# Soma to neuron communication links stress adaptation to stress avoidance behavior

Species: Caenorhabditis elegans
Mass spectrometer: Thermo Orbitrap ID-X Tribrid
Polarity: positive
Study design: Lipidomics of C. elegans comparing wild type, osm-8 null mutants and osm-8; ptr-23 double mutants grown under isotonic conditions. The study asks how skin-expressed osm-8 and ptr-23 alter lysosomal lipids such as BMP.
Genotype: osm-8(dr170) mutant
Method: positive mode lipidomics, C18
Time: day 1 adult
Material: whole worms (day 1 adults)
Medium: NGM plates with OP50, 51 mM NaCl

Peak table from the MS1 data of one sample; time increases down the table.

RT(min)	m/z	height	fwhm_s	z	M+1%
11.78	635.5218	1.8e5	8	-	-
11.78	441.4665	1.3e5	8	-	-
11.80	813.6728	3.4e5	12	-	-
11.80	1499.1736	2.4e5	11	-	-
11.80	753.5414	2.3e5	9	-	-
11.80	1366.1463	2.1e5	8	1	99
11.80	867.6409	1.2e5	12	-	-
11.80	1389.1326	1.1e5	8	-	-
11.83	753.6562	1.0e6	11	1	41
11.83	753.6708	5.1e5	11	1	33
11.83	630.5670	3.8e5	9	1	41
11.83	840.7177	3.4e5	11	1	49
11.83	753.6825	2.9e5	9	-	-
11.83	854.7331	2.2e5	11	1	60
11.83	791.5686	2.2e5	12	-	-
11.83	753.5300	1.6e5	11	-	-
11.85	764.6036	6.9e5	9	2	92
11.85	754.5712	5.5e5	11	-	-
11.85	1140.9061	3.3e5	8	2	121
11.85	776.0953	1.7e5	12	-	-
11.85	870.7290	1.6e5	12	1	53
11.85	754.1713	1.2e5	8	2	146
11.85	764.1003	1.1e5	8	-	-
11.85	1140.4027	1.1e5	6	-	-
11.88	751.6010	3.9e5	11	-	-
11.88	754.6518	3.6e5	9	-	-
11.88	830.5672	3.4e5	14	1	47
11.88	810.6557	2.3e5	18	-	-
11.88	857.5987	1.8e5	11	-	-
11.88	1152.3998	1.4e5	9	-	-
11.88	782.5710	1.4e5	15	-	-
11.91	866.6375	2.0e5	12	-	-
11.91	819.5867	1.5e5	8	-	-
11.93	680.5249	3.6e5	9	1	60
11.93	1469.1281	2.5e5	8	1	67
11.93	842.6379	2.0e5	20	-	-
11.96	630.5091	1.4e5	11	-	-
11.98	728.5224	7.0e5	9	1	52
11.98	582.4727	3.0e5	8	1	40
11.98	738.5046	2.7e5	8	-	-
11.98	522.4880	2.4e5	6	-	-
11.98	807.5880	1.6e5	8	-	-
12.01	678.5066	8.0e5	9	1	43
12.01	1488.0996	1.5e5	6	1	87
12.01	810.5497	1.3e5	12	-	-
12.01	810.5602	9.6e4	9	-	-
12.03	1458.0527	1.6e5	6	1	85
12.03	779.6269	1.5e5	9	-	-
12.06	880.6532	8.4e5	9	1	59
12.06	830.6376	4.9e5	14	-	-
12.08	844.5818	9.9e5	12	1	50
12.08	764.5196	4.0e5	11	1	54
12.08	1484.0685	2.8e5	8	1	82
12.08	1446.0529	1.2e5	8	1	69
12.08	822.5487	1.1e5	9	-	-
12.11	1476.0997	1.0e5	6	-	-
12.13	780.5900	2.1e5	9	1	59
12.13	524.5037	1.9e5	9	1	32
12.13	726.5039	1.2e5	9	-	-
12.13	1289.9448	9.8e4	6	1	78
12.16	766.5384	4.0e5	9	1	50
12.16	464.2852	2.8e5	24	-	-
12.16	756.5489	1.7e5	15	-	-
12.16	731.6055	1.0e5	9	-	-
12.18	360.2017	1.9e5	136	-	-
12.18	385.1833	1.2e5	21	-	-
12.18	358.2587	1.2e5	26	-	-
12.18	433.2542	1.1e5	14	-	-
12.21	436.3419	9.3e5	23	1	30
12.21	796.5855	8.0e5	11	1	54
12.21	448.2903	4.1e5	23	-	-
12.21	334.2223	3.6e5	26	-	-
12.21	352.2329	3.1e5	17	-	-
12.21	434.2746	2.6e5	26	-	-
12.21	320.2067	2.5e5	26	-	-
12.21	402.2485	2.3e5	26	-	-
12.21	478.3889	2.3e5	18	1	33
12.21	522.3271	1.5e5	17	-	-
12.21	390.2849	1.5e5	24	-	-
12.21	466.3008	1.4e5	15	-	-
12.21	362.2536	1.3e5	26	-	-
12.21	567.9104	1.2e5	8	-	-
12.21	480.2801	1.2e5	17	-	-
12.21	1134.8138	1.1e5	8	-	-
12.21	426.2697	1.0e5	15	-	-
12.24	364.2329	4.9e5	23	-	-
12.24	408.2590	4.9e5	14	1	15
12.24	413.2660	3.6e5	23	-	-
12.24	388.2330	2.0e5	29	-	-
12.24	422.2747	1.9e5	17	-	-
12.24	329.1570	1.0e5	15	-	-
12.24	474.3423	1.0e5	24	-	-
12.24	458.2747	9.6e4	78	-	-
12.26	466.4617	5.0e5	8	1	28
12.26	768.5511	3.7e5	11	1	39
12.29	738.5040	2.9e5	9	1	45
12.29	804.6220	2.4e5	8	-	-
12.29	1432.0375	1.0e5	6	1	115
12.31	834.6004	4.7e5	9	1	52
12.34	1488.0993	9.1e5	9	1	89
12.34	1476.1004	1.4e5	9	-	-
12.34	803.5912	1.1e5	15	-	-
12.36	783.5758	5.2e5	11	2	98
12.36	668.6182	3.3e5	12	1	39
12.36	1169.3643	2.5e5	8	2	155
12.36	876.5699	1.7e5	12	1	45
12.39	772.6213	4.3e5	14	1	70
12.39	859.6889	3.4e5	11	1	38
12.39	810.5417	2.5e5	11	1	56
12.39	795.0671	2.4e5	9	-	-
12.39	772.5243	2.0e5	15	1	63
12.39	873.7059	1.8e5	12	1	51
12.39	772.5111	1.5e5	12	-	-
12.39	1180.3547	1.2e5	8	2	133
12.41	630.5666	1.0e6	9	1	38
12.41	483.4771	5.6e5	9	1	28
12.41	806.5895	3.1e5	8	1	48
12.41	889.7001	1.3e5	15	1	43
12.41	1408.1021	1.0e5	6	-	-
12.44	658.5985	3.2e5	8	1	46
12.44	635.5220	2.0e5	8	-	-
12.44	671.5930	1.5e5	8	-	-
12.46	736.5278	5.0e5	9	1	43
12.46	786.6437	1.1e5	6	-	-
12.49	836.6158	9.3e5	11	1	52
12.49	776.5187	1.4e5	8	-	-
12.49	768.5892	1.2e5	9	-	-
12.51	656.5249	6.2e5	14	1	49
12.51	792.5533	5.0e5	9	1	51
12.51	396.4198	2.3e5	8	-	-
12.54	684.5559	1.3e5	12	1	46
12.56	1000.5635	3.4e5	14	1	83
12.56	769.5463	3.2e5	9	-	-
12.56	1041.5899	2.2e5	15	1	74
12.56	661.4805	1.1e5	11	-	-
12.59	788.5196	7.1e5	11	1	51
12.59	734.5695	5.5e5	9	1	48
12.59	1477.0980	1.4e5	8	1	106
12.59	766.4918	1.0e5	8	-	-
12.62	1028.5947	4.1e5	14	1	68
12.62	759.6344	2.7e5	9	1	49
12.62	731.6061	1.3e5	11	-	-
12.62	804.6922	1.1e5	6	-	-
12.62	710.5584	1.0e5	6	-	-
12.64	781.6162	2.6e5	8	1	40
12.64	497.5292	1.7e5	8	-	-
12.64	461.5082	1.2e5	6	-	-
12.64	407.2472	1.1e5	38	-	-
12.64	776.6606	1.0e5	6	-	-
12.67	618.5092	2.6e5	11	1	52
12.67	377.2284	1.0e5	34	-	-
12.69	844.5822	9.4e5	11	1	57
12.69	880.6535	3.9e5	9	1	61
12.69	344.2067	2.2e5	136	-	-
12.72	448.2541	1.5e5	44	-	-
12.74	269.1388	1.1e5	87	-	-
12.74	410.2747	1.0e5	40	-	-
12.77	790.5360	1.7e5	9	-	-
12.77	763.6323	1.5e5	9	-	-
12.77	329.1570	1.2e5	37	-	-
12.77	347.2258	1.1e5	72	-	-
12.77	374.2901	1.0e5	52	-	-
12.77	538.3221	9.9e4	37	-	-
12.79	408.2591	4.7e5	38	1	21
12.79	466.3009	1.7e5	38	-	-
12.79	520.3114	1.5e5	32	-	-
12.79	332.2432	1.4e5	41	-	-
12.79	304.2118	1.4e5	46	-	-
12.79	434.3111	1.2e5	43	-	-
12.79	397.1832	1.0e5	31	-	-
12.79	480.3165	9.6e4	35	-	-
12.82	436.3420	9.0e5	40	1	29
12.82	836.6160	7.0e5	11	1	53
12.82	388.2694	2.6e5	43	-	-
12.82	438.2697	1.8e5	37	-	-
12.84	758.5692	7.3e5	9	1	50
12.84	833.6030	3.6e5	11	1	50
12.84	478.3009	2.3e5	37	-	-
12.84	422.2748	2.0e5	41	-	-
12.84	460.2904	1.9e5	44	-	-
12.84	807.5869	1.8e5	9	-	-
12.84	522.3271	1.7e5	37	-	-
12.84	848.6153	1.4e5	8	-	-
12.84	861.6326	1.4e5	8	-	-
12.84	724.5274	1.3e5	8	-	-
12.84	295.1151	1.2e5	37	-	-
12.84	311.1463	1.1e5	38	-	-
12.84	816.5746	1.1e5	8	-	-
12.84	838.5565	1.0e5	9	-	-
12.87	418.2799	2.3e5	38	-	-
12.87	832.5827	1.4e5	9	-	-
12.87	1460.0692	1.4e5	6	1	83
12.87	534.3271	1.2e5	43	-	-
12.87	506.2960	1.2e5	46	-	-
12.87	421.2546	9.6e4	37	-	-
12.90	692.5223	7.9e5	9	1	48
12.90	752.5198	4.2e5	9	1	49
12.90	352.2330	3.3e5	35	-	-
12.90	306.1911	3.2e5	40	-	-
12.90	646.5981	3.0e5	9	1	45
12.90	378.2486	2.0e5	37	-	-
12.90	385.1834	1.4e5	34	-	-
12.90	674.6294	1.3e5	8	-	-
12.90	336.2381	1.2e5	46	-	-
12.90	536.3428	1.1e5	72	-	-
12.90	383.1677	1.0e5	41	-	-
12.90	420.2955	1.0e5	27	-	-
12.92	651.5533	3.5e5	8	-	-
12.92	497.5291	3.4e5	8	1	29
12.92	446.2747	2.3e5	41	-	-
12.92	446.3111	2.0e5	38	1	26
12.92	770.6051	1.9e5	11	1	58
12.92	1034.7975	1.8e5	9	1	57
12.92	294.1911	1.7e5	41	-	-
12.92	450.2696	1.7e5	78	-	-
12.92	416.2642	1.6e5	75	-	-
12.92	368.2279	1.4e5	34	-	-
12.92	461.5080	1.4e5	8	-	-
12.92	424.2541	1.4e5	35	-	-
12.92	629.5713	1.3e5	8	-	-
12.92	520.3475	1.3e5	37	-	-
12.92	482.2959	1.3e5	37	-	-
12.92	464.3216	1.0e5	37	-	-
12.92	504.3531	9.8e4	43	-	-
12.95	754.5381	9.5e5	9	1	50
12.95	792.5900	5.6e5	9	1	49
12.95	413.2661	3.7e5	41	-	-
12.95	348.2380	2.8e5	41	-	-
12.95	406.2798	1.9e5	37	-	-
12.95	476.3216	1.4e5	43	-	-
12.95	366.2485	1.3e5	40	-	-
12.95	341.1570	1.2e5	37	-	-
12.95	488.3217	1.2e5	44	-	-
12.95	426.2697	1.2e5	40	-	-
12.97	738.5431	2.4e5	8	1	51
12.97	782.6045	1.7e5	9	-	-
12.97	344.2431	1.7e5	38	-	-
12.97	762.5439	1.5e5	8	-	-
12.97	831.6225	1.2e5	6	-	-
12.97	382.2435	1.0e5	46	-	-
13.00	761.6162	8.7e5	9	1	52
13.00	803.5912	2.2e5	9	1	46
13.02	734.5692	6.4e5	9	1	36
13.02	726.5046	2.5e5	9	1	41
13.05	885.7052	1.0e5	11	-	-
13.07	782.5666	7.8e5	15	1	51
13.07	1434.0540	1.9e5	8	1	85
13.07	1464.0996	1.4e5	6	1	94
13.07	798.5376	1.0e5	8	-	-
13.10	818.6377	7.0e5	12	1	43
13.10	1490.1163	5.0e5	8	1	71
13.12	682.5403	3.4e5	18	1	53
13.12	1460.0687	2.8e5	9	1	80
13.15	822.6002	5.8e5	11	1	59
13.15	777.5643	2.7e5	8	1	39
13.17	873.7056	2.4e5	12	1	55
13.17	605.5501	2.3e5	11	1	53
13.17	797.5911	1.8e5	9	2	115
13.17	903.7148	1.5e5	12	-	-
13.17	887.7193	1.2e5	11	1	73
13.17	785.0847	1.0e5	8	-	-
13.17	822.6218	1.0e5	8	1	58
13.20	786.6473	5.1e5	12	-	-
13.20	786.5619	3.6e5	12	1	47
13.20	786.5380	1.8e5	9	-	-
13.20	890.5840	1.3e5	14	1	53
13.20	584.4732	1.3e5	349	-	-
13.20	809.0834	1.2e5	11	-	-
13.20	1190.3892	1.0e5	8	2	155
13.23	824.5582	1.5e5	14	1	70
13.33	764.5206	1.5e5	9	-	-
13.35	726.5431	5.0e5	9	1	55
13.35	692.5223	4.1e5	9	1	43
13.38	793.6425	8.8e5	11	1	49
13.38	374.2537	2.4e5	58	-	-
13.38	369.1885	9.9e4	50	-	-
13.40	462.3061	2.5e5	58	-	-
13.40	308.2067	1.1e5	56	-	-
13.40	536.3428	9.8e4	50	-	-
13.43	346.2224	5.2e5	58	-	-
13.43	420.2592	4.6e5	56	-	-
13.43	390.2486	4.5e5	56	1	20
13.43	334.2224	3.9e5	56	1	17
13.43	464.2853	3.4e5	52	-	-
13.43	332.2068	2.9e5	107	1	22
13.43	378.2486	1.8e5	58	-	-
13.43	490.3010	1.6e5	53	-	-
13.43	482.2959	1.4e5	40	-	-
13.43	329.1569	1.3e5	49	-	-
13.43	385.1833	1.3e5	49	-	-
13.43	383.1677	1.2e5	53	-	-
13.43	323.1464	1.1e5	99	-	-
13.43	283.1150	9.9e4	34	-	-
13.45	364.2330	5.6e5	53	1	17
13.45	406.2435	5.6e5	58	-	-
13.45	764.5586	5.0e5	9	1	45
13.45	836.6160	4.8e5	12	1	49
13.45	408.2591	4.4e5	50	1	24
13.45	404.2642	4.3e5	56	-	-
13.45	788.5801	3.5e5	9	1	57
13.45	805.6063	2.6e5	12	1	64
13.45	422.2748	2.4e5	50	-	-
13.45	300.1805	2.1e5	136	-	-
13.45	833.6379	2.1e5	9	1	54
13.45	386.2537	1.9e5	56	-	-
13.45	506.3323	1.9e5	55	-	-
13.45	466.3009	1.7e5	55	-	-
13.45	402.2850	1.7e5	52	-	-
13.45	294.1911	1.7e5	56	-	-
13.45	746.5693	1.6e5	17	1	42
13.45	748.5856	1.6e5	14	1	46
13.45	504.3166	1.6e5	49	-	-
13.45	779.5991	1.5e5	8	-	-
13.45	490.3374	1.5e5	55	-	-
13.45	802.5354	1.3e5	8	1	66
13.45	341.1570	1.3e5	38	-	-
13.45	810.5632	1.3e5	9	-	-
13.45	816.5877	1.3e5	8	-	-
13.45	474.3060	1.2e5	55	-	-
13.45	426.2697	1.2e5	52	-	-
13.48	350.2173	4.6e5	58	1	16
13.48	432.2955	2.8e5	56	1	28
13.48	388.2694	2.7e5	59	-	-
13.48	522.3271	1.6e5	56	-	-
13.48	366.2485	1.4e5	50	-	-
13.48	397.1832	1.1e5	44	-	-
13.51	290.1962	2.1e5	55	-	-
13.51	406.2798	1.9e5	58	-	-
13.51	330.2275	1.9e5	58	-	-
13.51	430.2799	1.6e5	59	-	-
13.51	368.2278	1.5e5	46	-	-
13.51	416.3006	1.3e5	55	-	-
13.51	372.2744	1.3e5	55	-	-
13.51	488.3217	1.3e5	58	-	-
13.51	1034.7977	1.3e5	8	1	72
13.51	311.1463	1.1e5	56	-	-
13.51	342.2274	9.7e4	105	-	-
13.53	448.2904	4.2e5	56	1	27
13.53	352.2330	3.1e5	50	-	-
13.53	360.2381	2.8e5	59	-	-
13.53	784.5852	2.2e5	9	1	42
13.53	390.2850	1.4e5	61	-	-
13.53	676.5273	1.3e5	8	-	-
13.53	358.2588	1.2e5	56	-	-
13.53	700.5276	1.2e5	18	-	-
13.53	832.5824	1.1e5	8	-	-
13.53	632.5249	1.0e5	34	-	-
13.56	392.2643	3.1e5	58	-	-
13.56	348.2380	2.8e5	56	1	20
13.56	304.2118	1.6e5	56	-	-
13.56	738.5432	1.6e5	8	1	42
13.56	480.2803	1.5e5	56	-	-
13.56	376.2693	1.5e5	55	-	-
13.56	362.2537	1.4e5	56	-	-
13.56	394.2435	1.4e5	58	-	-
13.56	424.2540	1.4e5	50	-	-
13.56	794.5694	1.4e5	15	-	-
13.56	336.2381	1.3e5	50	-	-
13.56	492.3162	1.3e5	53	-	-
13.56	410.2747	1.1e5	50	-	-
13.56	480.3168	9.8e4	56	-	-
13.56	405.2676	9.8e4	61	-	-
13.58	658.5200	2.5e5	6	1	51
13.58	450.3061	1.9e5	52	-	-
13.58	700.5664	1.4e5	8	-	-
13.58	778.5353	1.2e5	9	-	-
13.58	350.2537	9.8e4	55	-	-
13.58	671.5149	9.6e4	6	-	-
13.61	848.6162	1.0e6	9	1	48
13.61	821.6023	3.2e5	9	1	50
13.61	790.5353	2.1e5	9	1	58
13.61	400.2693	1.2e5	105	-	-
13.61	421.2545	1.1e5	53	-	-
13.63	772.5849	5.9e5	9	1	51
13.63	669.3335	1.5e5	8	-	-
13.63	327.1414	1.0e5	53	-	-
13.66	834.5978	5.3e5	9	1	56
13.66	413.2661	5.0e5	53	1	28
13.66	778.5955	4.2e5	9	1	44
13.66	658.5403	2.9e5	9	1	43
13.66	808.6195	2.0e5	9	-	-
13.66	468.3894	1.2e5	137	-	-
13.66	274.2740	1.2e5	56	-	-
13.66	460.3268	1.1e5	53	-	-
13.66	870.6692	1.0e5	18	1	75
13.68	478.3890	2.9e5	55	1	42
13.68	444.2955	1.5e5	56	-	-
13.68	568.5301	9.8e4	9	-	-
13.71	644.5247	8.2e5	9	1	48
13.71	649.4804	2.1e5	8	1	60
13.71	764.5582	2.0e5	8	-	-
13.71	672.5562	1.5e5	9	1	59
13.71	339.1414	1.3e5	50	-	-
13.73	728.5587	7.4e5	9	1	43
13.73	550.6284	1.8e5	11	-	-
13.73	776.5579	1.1e5	6	-	-
13.73	824.5637	1.0e5	8	-	-
13.76	846.5977	9.5e5	11	1	54
13.76	882.6692	5.7e5	9	1	58
13.78	772.5251	5.2e5	9	1	47
